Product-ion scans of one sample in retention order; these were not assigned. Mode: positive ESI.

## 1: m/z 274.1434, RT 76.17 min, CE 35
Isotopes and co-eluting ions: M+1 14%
mass/charge: 201.0204,135.0279,173.0061,175.0679,145.0531,206.1862,203.0887
norm. int.: 100,10,4,4,2,2,1

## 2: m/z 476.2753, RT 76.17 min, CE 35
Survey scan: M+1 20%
mass/charge: 458.1963,335.2065,415.1625,411.2920,445.2721,459.0760,261.1056,439.8588,433.1342,352.3549
norm. int.: 100,48,6,3,3,3,3,2,2,2

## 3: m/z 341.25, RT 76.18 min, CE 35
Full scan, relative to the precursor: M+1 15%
mass/charge: 323.3138,309.2160,305.3461,301.8422,295.1301,189.0804,231.1736,256.2782,313.2570,281.2177
norm. int.: 100,7,4,3,2,2,2,2,2,2

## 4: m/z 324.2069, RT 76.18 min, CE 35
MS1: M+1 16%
mass/charge: 268.1967,212.1843
norm. int.: 100,3

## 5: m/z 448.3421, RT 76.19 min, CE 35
mass/charge: 245.2725,305.3132,293.2688,377.2539,147.1361,431.0716,291.2941,418.0669,243.1258,191.0007
norm. int.: 100,97,66,61,60,53,53,52,51,45

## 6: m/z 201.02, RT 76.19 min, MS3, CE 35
mass/charge: 170.9830,143.0475,173.0776,159.0343,114.8239
norm. int.: 100,63,58,15,13

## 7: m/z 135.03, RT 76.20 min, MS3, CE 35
mass/charge: 78.9695
norm. int.: 100

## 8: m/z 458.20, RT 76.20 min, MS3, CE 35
mass/charge: 415.3029,261.2612,243.2783,440.6338,304.2942,373.3272,135.1838,427.5381,161.2069,276.2632
norm. int.: 100,83,50,27,20,17,15,14,14,10

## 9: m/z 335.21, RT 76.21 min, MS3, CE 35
mass/charge: 243.2141,261.5304,173.1531,208.9077,245.5524,129.0865,201.2893,253.6763
norm. int.: 100,39,31,26,18,13,9,8

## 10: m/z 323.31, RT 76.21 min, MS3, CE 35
mass/charge: 305.3192,247.1485,169.1064,197.2235,245.3111,265.1461,308.2819,133.0455,183.0446,281.0097
norm. int.: 100,31,27,23,21,19,17,14,14,13

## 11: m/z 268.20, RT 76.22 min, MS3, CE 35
mass/charge: 212.1306,252.2544,184.0871
norm. int.: 100,7,1

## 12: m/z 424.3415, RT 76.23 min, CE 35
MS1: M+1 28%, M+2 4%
mass/charge: 245.2616,263.2035,189.1823,147.1624,365.3137,165.1351,156.9069,161.1134,175.0451,181.0673
norm. int.: 100,97,37,32,29,28,28,24,23,20

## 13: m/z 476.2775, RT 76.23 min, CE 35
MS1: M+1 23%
mass/charge: 458.2122,335.3858,415.2139,261.2641,243.1755,433.0481,466.8484,458.9222,412.4681,413.3274
norm. int.: 100,36,9,5,3,2,2,2,1,1

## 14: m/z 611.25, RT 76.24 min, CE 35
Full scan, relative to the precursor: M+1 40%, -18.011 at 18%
mass/charge: 476.3611,593.3609,450.3102,386.2933,430.3106,583.1514,299.2699,494.2061,325.2555,592.4140
norm. int.: 100,8,6,5,4,2,2,2,2,1

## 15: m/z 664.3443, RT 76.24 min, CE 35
mass/charge: 646.2774,580.3270,628.3519,610.2512,562.5563,592.1910,607.2496,551.3853,620.5415,654.5880
norm. int.: 100,57,41,16,6,4,4,3,3,2

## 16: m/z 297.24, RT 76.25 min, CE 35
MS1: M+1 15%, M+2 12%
mass/charge: 279.1877,261.2745,239.1659,237.1125,243.1794,255.2088,282.0929,139.0417,251.2565,157.0287
norm. int.: 100,9,4,3,2,2,2,2,2,1

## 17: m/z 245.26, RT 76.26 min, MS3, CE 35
mass/charge: 162.9308,189.1790,133.0106,147.0854,175.1428,160.9114,172.9026,91.1564,109.1209,206.3804
norm. int.: 100,76,66,62,62,56,27,23,18,14

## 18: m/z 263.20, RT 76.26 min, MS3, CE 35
mass/charge: 245.2545,161.2633,203.1836,199.6169
norm. int.: 100,54,18,16

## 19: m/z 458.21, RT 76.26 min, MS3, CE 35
mass/charge: 414.9632,261.2522,359.4398,416.3901,313.0765,417.1535,229.0370,333.0327,327.4368,243.2215
norm. int.: 100,23,16,14,11,10,9,8,7,6

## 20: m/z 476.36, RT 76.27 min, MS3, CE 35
mass/charge: 458.2434,253.2521,430.5093,448.3826,389.8255,432.1838,279.2435,252.2808,356.4106,396.4608
norm. int.: 100,9,8,7,6,4,4,4,4,4

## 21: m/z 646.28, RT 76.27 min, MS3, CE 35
mass/charge: 580.3269,628.1844,562.3091,609.9359,510.1983,610.5491,220.1079,514.7831,592.4738,475.2388
norm. int.: 100,95,36,12,9,9,7,6,5,5

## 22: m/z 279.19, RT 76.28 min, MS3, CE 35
mass/charge: 261.3482,243.3295,221.1486,237.3719,233.0915,149.0340,108.8753,251.2465,169.0967,195.0139
norm. int.: 100,30,24,17,14,14,10,10,9,8

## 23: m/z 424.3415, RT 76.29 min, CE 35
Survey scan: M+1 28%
mass/charge: 245.2526,175.0735,309.2660,179.2193,281.0307,407.2685,161.1657,365.2603,241.1780,146.9659
norm. int.: 100,69,25,23,22,21,21,19,18,15

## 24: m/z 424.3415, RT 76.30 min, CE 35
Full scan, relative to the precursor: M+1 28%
mass/charge: 245.2970,263.1829,161.0388,175.0896,407.2355,246.2590,165.1801,207.2101,269.0840,255.2030
norm. int.: 100,49,35,34,30,23,17,17,16,15

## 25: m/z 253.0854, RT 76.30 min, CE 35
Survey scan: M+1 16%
mass/charge: 151.0166,235.1440,225.2350,197.1346,238.0402,183.0829,216.9943,189.1189,108.9640,112.9196
norm. int.: 100,57,25,14,13,13,11,9,8,8

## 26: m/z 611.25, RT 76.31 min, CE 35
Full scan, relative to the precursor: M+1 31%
mass/charge: 476.3636,593.2874,430.2720,450.3879,386.4311,583.4419,494.3711,596.4305,299.1956,592.3189
norm. int.: 100,6,6,5,4,3,3,2,2,2

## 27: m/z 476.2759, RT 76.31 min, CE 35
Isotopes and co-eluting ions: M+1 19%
mass/charge: 458.2633,335.3134,415.2268,454.2750,261.0505,467.0498,213.1261,459.4851,446.1536,340.2109
norm. int.: 100,44,8,4,3,3,2,2,2,2

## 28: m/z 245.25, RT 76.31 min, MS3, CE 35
mass/charge: 175.1950,133.2048,186.2803,146.7684,163.2070,121.1513
norm. int.: 100,77,72,45,19,14

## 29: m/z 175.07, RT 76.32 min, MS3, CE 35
mass/charge: 146.6957,132.9732,105.0925,74.1914,147.3102
norm. int.: 100,99,88,56,30

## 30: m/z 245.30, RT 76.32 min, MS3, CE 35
mass/charge: 163.1294,189.1559,175.1980,161.0207,146.9522,133.0537,203.4052,118.9279,149.2335,90.7916
norm. int.: 100,75,58,48,43,42,33,32,30,28

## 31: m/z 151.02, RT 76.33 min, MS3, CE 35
mass/charge: 107.0683
norm. int.: 100

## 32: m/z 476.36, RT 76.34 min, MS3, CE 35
mass/charge: 458.2086,430.3327,434.3753,432.3435,253.1699,448.4383,461.2079,414.2671,279.1830,416.2305
norm. int.: 100,17,7,6,6,5,5,4,4,4

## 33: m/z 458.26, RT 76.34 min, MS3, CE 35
mass/charge: 415.2260,261.3698,430.0754,243.3224,402.4095,440.2312,360.3614,304.2160,346.6622,212.2326
norm. int.: 100,57,21,19,18,16,14,13,10,9

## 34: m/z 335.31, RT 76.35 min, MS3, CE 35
mass/charge: 243.2535,261.0673,162.9622,173.0552,201.4110,119.1634,108.9680,189.2007,117.2842,128.9011
norm. int.: 100,63,40,34,19,19,14,12,12,9

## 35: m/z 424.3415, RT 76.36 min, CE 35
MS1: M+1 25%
mass/charge: 245.2581,263.2254,269.1738,175.1133,189.1361,179.0190,309.1681,163.0626,255.2079,161.1947
norm. int.: 100,63,27,22,22,21,20,20,19,18

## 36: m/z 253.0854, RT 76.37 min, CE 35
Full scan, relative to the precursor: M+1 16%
mass/charge: 151.0349,235.0912,225.1021,238.1132,197.0633,251.2155,186.0673,179.0656,169.0222,182.2021
norm. int.: 100,89,61,50,40,13,13,13,12,12

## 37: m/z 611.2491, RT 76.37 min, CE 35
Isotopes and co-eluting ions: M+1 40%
mass/charge: 476.2471,593.3065,450.2656,430.3087,494.2671,299.1761,583.3444,386.3854,567.4691,325.1507
norm. int.: 100,6,5,5,5,3,3,2,2,1

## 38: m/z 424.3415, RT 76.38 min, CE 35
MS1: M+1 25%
mass/charge: 245.2172,175.0105,189.0531,365.2502,161.1179,263.2759,156.9637,264.1989,163.1247,295.2347
norm. int.: 100,37,36,30,26,25,23,21,20,18

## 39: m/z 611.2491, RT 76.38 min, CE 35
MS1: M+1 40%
mass/charge: 476.2747,477.2925,450.3597,594.3329,593.3408,430.3962,583.4365,299.0750,494.3087,431.3188
norm. int.: 100,46,8,8,7,6,5,5,4,3

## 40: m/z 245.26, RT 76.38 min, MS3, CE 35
mass/charge: 161.1640,175.2684,132.9600,217.3640,200.4533,71.0469,147.0181,173.5067,104.7537,148.7446
norm. int.: 100,90,48,48,39,36,33,28,23,22

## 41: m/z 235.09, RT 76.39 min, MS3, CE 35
mass/charge: 82.3041,189.2951,207.3632,91.0092,216.9405,175.4549,125.0343
norm. int.: 100,90,56,54,54,43,34

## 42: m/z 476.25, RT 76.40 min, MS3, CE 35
mass/charge: 458.2437,430.2729,253.1537,434.3683,440.2612,372.3112,279.1797,432.3120,448.2916,461.3430
norm. int.: 100,17,9,9,7,6,5,5,5,5

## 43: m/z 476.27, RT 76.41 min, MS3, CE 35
mass/charge: 458.2119,459.2609,434.3896,430.3552,431.3114,416.2218,279.1371,432.3242,388.3509,253.2723
norm. int.: 100,26,14,11,6,6,6,6,5,5

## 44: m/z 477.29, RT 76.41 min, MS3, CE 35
mass/charge: 459.3080,431.3664,462.2541,433.2456,405.5865,225.1023,398.2086,449.2672,417.3555,347.1703
norm. int.: 100,26,17,11,9,9,9,7,7,6

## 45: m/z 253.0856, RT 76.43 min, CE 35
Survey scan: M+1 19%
mass/charge: 150.9476,235.2088,238.1738,225.1142,183.1120,211.0914,193.1973,198.9988,231.2224,152.0331
norm. int.: 100,49,37,26,16,13,12,9,9,7

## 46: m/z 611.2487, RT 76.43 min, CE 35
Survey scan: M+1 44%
mass/charge: 476.2667,477.3508,430.3477,299.1622,593.3958,431.3553,450.2263,594.3795,583.3278,567.3984
norm. int.: 100,40,16,10,8,6,6,6,4,4

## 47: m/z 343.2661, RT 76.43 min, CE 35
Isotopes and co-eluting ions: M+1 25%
mass/charge: 325.2838,307.2076,283.2279,297.3500,315.3088,247.1814
norm. int.: 100,2,2,1,1,1

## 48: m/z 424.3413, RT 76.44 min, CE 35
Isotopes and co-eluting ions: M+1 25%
mass/charge: 245.2126,407.1260,147.1067,379.2173,221.1450,175.1468,176.1372,193.2325,246.0790,156.8546
norm. int.: 100,86,73,47,42,41,38,32,31,30

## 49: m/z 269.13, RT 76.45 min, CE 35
mass/charge: 254.1131,241.1213,251.1991,226.0847,224.1926
norm. int.: 100,26,7,3,3

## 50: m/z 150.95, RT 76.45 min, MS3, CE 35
mass/charge: 78.9652,67.7377,123.2795
norm. int.: 100,54,46

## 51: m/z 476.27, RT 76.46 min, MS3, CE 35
mass/charge: 458.2213,459.2798,372.3932,430.2362,253.2614,431.2731,449.1774,389.0267,295.0926,416.6676
norm. int.: 100,41,12,11,10,9,7,6,6,6

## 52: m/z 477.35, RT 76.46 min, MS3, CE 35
mass/charge: 459.3238,431.2605,435.1952,415.2085,389.4646,449.3579,462.3565,253.3246,373.0574,433.4254
norm. int.: 100,21,16,14,13,10,8,8,8,6

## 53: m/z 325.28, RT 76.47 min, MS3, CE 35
mass/charge: 307.3262,247.2705,269.3130,283.3162,225.3518,211.1934,195.0245,197.1755,213.0445,238.9492
norm. int.: 100,53,21,18,17,15,14,12,12,11

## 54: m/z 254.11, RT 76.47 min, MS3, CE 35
mass/charge: 239.0789,226.0457,225.0644
norm. int.: 100,39,6

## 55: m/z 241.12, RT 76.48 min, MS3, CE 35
mass/charge: 226.1512,213.2399,224.2092,223.1104,225.3480,212.4035,173.0695,198.1632,185.1698,198.9884
norm. int.: 100,57,46,32,19,16,16,11,10,7

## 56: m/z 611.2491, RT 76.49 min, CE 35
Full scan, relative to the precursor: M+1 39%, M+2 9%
mass/charge: 476.2635,477.3162,430.2699,299.2137,593.3165,583.4055,431.2955,594.3126,325.2073,450.3004
norm. int.: 100,51,32,25,12,12,10,10,8,7

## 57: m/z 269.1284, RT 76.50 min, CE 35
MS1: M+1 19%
mass/charge: 254.1224,241.1241,251.1701,226.1588,224.1936,223.1390,252.1991
norm. int.: 100,23,4,4,2,1,1

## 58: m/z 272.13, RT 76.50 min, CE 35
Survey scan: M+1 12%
mass/charge: 200.9948,203.1743,135.0232,254.2148,173.0239,155.1522
norm. int.: 100,4,4,3,2,1

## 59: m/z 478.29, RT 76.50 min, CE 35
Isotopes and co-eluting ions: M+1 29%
mass/charge: 337.3273,460.2382,420.3914,464.4040,226.9187,416.1899,360.4422,286.0043,450.3222,296.9232
norm. int.: 100,23,3,3,2,2,2,2,1,1

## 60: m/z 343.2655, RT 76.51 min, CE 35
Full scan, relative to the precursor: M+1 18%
mass/charge: 325.2612,307.2054,301.3345
norm. int.: 100,4,1

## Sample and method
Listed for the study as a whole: food metagenome, blank sample
Mass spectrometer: LTQ-FT (Thermo Fisher Scientific)
Sample: organism: food metagenome; food: Pork sausage Vienna
Project: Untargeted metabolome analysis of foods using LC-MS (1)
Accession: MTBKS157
